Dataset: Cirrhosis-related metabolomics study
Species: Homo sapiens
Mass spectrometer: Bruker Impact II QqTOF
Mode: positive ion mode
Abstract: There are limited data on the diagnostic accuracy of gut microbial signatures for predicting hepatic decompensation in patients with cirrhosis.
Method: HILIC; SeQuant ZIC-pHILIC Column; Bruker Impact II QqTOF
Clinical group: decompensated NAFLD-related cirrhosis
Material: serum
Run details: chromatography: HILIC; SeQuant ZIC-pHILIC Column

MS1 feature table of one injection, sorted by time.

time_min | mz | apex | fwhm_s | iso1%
33.19 | 155.113 | 7.6e2 | 29 | -
33.20 | 297.286 | 1.6e3 | 80 | -
33.22 | 199.175 | 7.5e2 | 26 | -
33.22 | 348.318 | 5.8e2 | 18 | -
33.22 | 133.111 | 5.6e2 | 18 | -
33.25 | 255.202 | 8.2e2 | 124 | -
33.25 | 167.113 | 5.5e2 | 11 | -
33.25 | 123.086 | 5.4e2 | 13 | -
33.26 | 391.294 | 6.1e2 | 27 | -
33.27 | 171.107 | 9.0e2 | 19 | -
33.27 | 144.987 | 4.9e2 | 16 | -
33.30 | 329.218 | 7.7e2 | 45 | -
33.30 | 109.106 | 5.2e2 | 8 | -
33.30 | 758.579 | 4.5e2 | 13 | -
33.33 | 127.081 | 6.2e2 | 6 | -
33.33 | 147.119 | 6.3e2 | 63 | -
33.35 | 166.103 | 7.3e2 | 42 | -
33.37 | 244.198 | 5.5e2 | 31 | -
33.37 | 723.948 | 4.9e2 | 19 | -
33.40 | 255.239 | 9.7e2 | 129 | -
33.40 | 251.192 | 8.5e2 | 75 | -
33.40 | 86.064 | 5.7e2 | 9 | -
33.40 | 168.075 | 5.5e2 | 8 | -
33.40 | 371.324 | 4.7e2 | 9 | -
33.42 | 682.499 | 4.6e2 | 14 | -
33.43 | 347.206 | 8.4e2 | 14 | -
33.46 | 342.310 | 5.2e2 | 10 | -
33.46 | 199.103 | 5.0e2 | 17 | -
33.47 | 128.087 | 5.3e2 | 8 | -
33.47 | 181.129 | 4.3e2 | 9 | -
33.50 | 153.071 | 9.5e2 | 22 | -
33.50 | 251.995 | 6.6e2 | 31 | -
33.50 | 309.234 | 4.8e2 | 12 | -
33.50 | 172.140 | 6.7e2 | 52 | -
33.50 | 286.246 | 4.8e2 | 17 | -
33.56 | 339.354 | 8.2e2 | 22 | -
33.56 | 168.081 | 7.2e2 | 17 | -
33.56 | 227.208 | 6.4e2 | 12 | -
33.56 | 108.085 | 6.4e2 | 12 | -
33.56 | 272.229 | 6.1e2 | 8 | -
